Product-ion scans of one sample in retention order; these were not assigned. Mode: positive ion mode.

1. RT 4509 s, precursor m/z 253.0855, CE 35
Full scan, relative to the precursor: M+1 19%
```
237.758/10.9
235.167/91.9
216.939/38.9
211.219/23.3
207.093/7.5
185.087/8.5
183.155/8.5
180.987/12.9
177.172/4.9
166.915/20.5
152.041/9.1
151.026/100.0
127.120/3.9
120.969/18.5
107.009/15.8
```

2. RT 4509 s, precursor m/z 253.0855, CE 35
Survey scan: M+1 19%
```
239.032/17.8
235.980/71.8
235.238/27.2
226.179/30.1
225.208/20.0
222.945/9.8
207.203/7.5
197.219/18.6
196.096/13.7
181.049/11.0
167.998/8.5
167.085/19.2
156.065/21.0
151.957/26.1
151.089/100.0
145.994/9.1
123.888/16.9
105.104/22.2
```

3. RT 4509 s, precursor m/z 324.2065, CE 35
```
268.134/100.0
212.247/2.9
```

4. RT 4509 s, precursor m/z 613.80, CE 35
```
547.125/41.5
541.523/13.2
493.131/38.2
433.203/39.4
293.801/27.7
212.112/100.0
```

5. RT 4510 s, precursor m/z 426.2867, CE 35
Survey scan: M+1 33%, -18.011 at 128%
```
409.330/47.6
408.233/100.0
382.186/9.1
380.314/19.2
375.413/25.1
370.321/5.5
366.359/11.0
363.095/19.0
357.211/12.9
338.416/12.0
335.805/11.4
328.244/5.9
303.350/8.7
281.948/20.5
272.731/6.1
251.282/16.7
233.235/10.8
195.156/14.7
```

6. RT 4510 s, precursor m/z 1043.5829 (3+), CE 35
```
1998.352/55.4
1995.262/23.5
1992.978/16.9
1987.156/31.3
1977.119/50.1
1975.662/57.8
1972.594/100.0
1970.010/26.0
1963.235/25.0
1937.387/59.5
1925.686/62.8
1917.097/74.1
1908.121/27.6
1903.395/55.5
1889.252/37.4
1882.778/15.7
1857.606/16.5
1853.406/28.8
```

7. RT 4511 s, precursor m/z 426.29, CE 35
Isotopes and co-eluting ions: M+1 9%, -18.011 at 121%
```
411.004/22.1
409.429/16.8
408.232/49.0
402.286/3.2
384.242/4.9
383.063/6.8
356.995/14.0
341.109/15.7
339.321/19.4
307.244/100.0
287.122/9.2
282.334/8.9
265.072/12.4
197.123/9.6
181.209/16.0
143.041/3.6
141.047/19.1
```

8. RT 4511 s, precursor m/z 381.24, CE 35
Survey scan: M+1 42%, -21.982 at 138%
```
372.411/9.4
364.370/22.0
363.332/100.0
349.234/9.1
345.310/5.6
321.379/17.6
310.945/14.9
307.185/7.5
303.190/12.6
291.198/21.6
261.198/5.1
253.018/7.7
233.034/13.7
226.268/7.7
221.167/9.4
207.223/3.3
160.863/12.1
149.002/3.3
```

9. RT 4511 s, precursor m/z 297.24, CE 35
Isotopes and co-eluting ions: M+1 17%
```
279.214/100.0
261.201/6.7
255.084/3.5
243.044/9.4
219.201/2.0
203.149/2.0
197.011/2.7
123.151/2.9
```

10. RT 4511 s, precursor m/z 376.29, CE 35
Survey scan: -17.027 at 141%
```
358.745/100.0
341.304/64.5
334.982/3.3
327.107/14.6
324.349/14.6
323.137/2.1
305.159/7.4
298.820/5.5
297.166/2.7
285.704/6.8
266.918/3.8
263.039/4.6
261.139/4.9
254.134/3.2
192.147/8.3
163.043/4.4
133.039/10.8
122.921/2.7
```

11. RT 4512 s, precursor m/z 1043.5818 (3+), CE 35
```
1999.448/20.2
1998.668/26.6
1997.523/12.2
1995.063/32.8
1994.029/35.6
1992.996/37.7
1988.693/14.0
1987.767/33.0
1982.322/68.6
1979.189/100.0
1975.787/29.0
1974.504/28.5
1957.458/21.7
1952.695/14.9
1943.355/26.1
1925.872/25.1
1908.815/32.9
1842.922/13.1
```

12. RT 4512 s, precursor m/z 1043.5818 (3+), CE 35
```
1997.171/53.4
1994.795/9.9
1993.875/35.2
1991.812/6.5
1990.586/9.1
1985.858/6.8
1984.770/7.3
1984.033/14.4
1981.699/61.4
1978.675/10.5
1974.403/6.7
1971.805/100.0
1967.159/7.3
1950.307/15.1
1934.651/6.9
1924.076/46.8
1892.681/23.5
1855.886/18.3
```

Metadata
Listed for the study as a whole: food metagenome, blank sample
Mass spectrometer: LTQ-FT (Thermo Fisher Scientific)
Sample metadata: food: Honey; organism: food metagenome
Study: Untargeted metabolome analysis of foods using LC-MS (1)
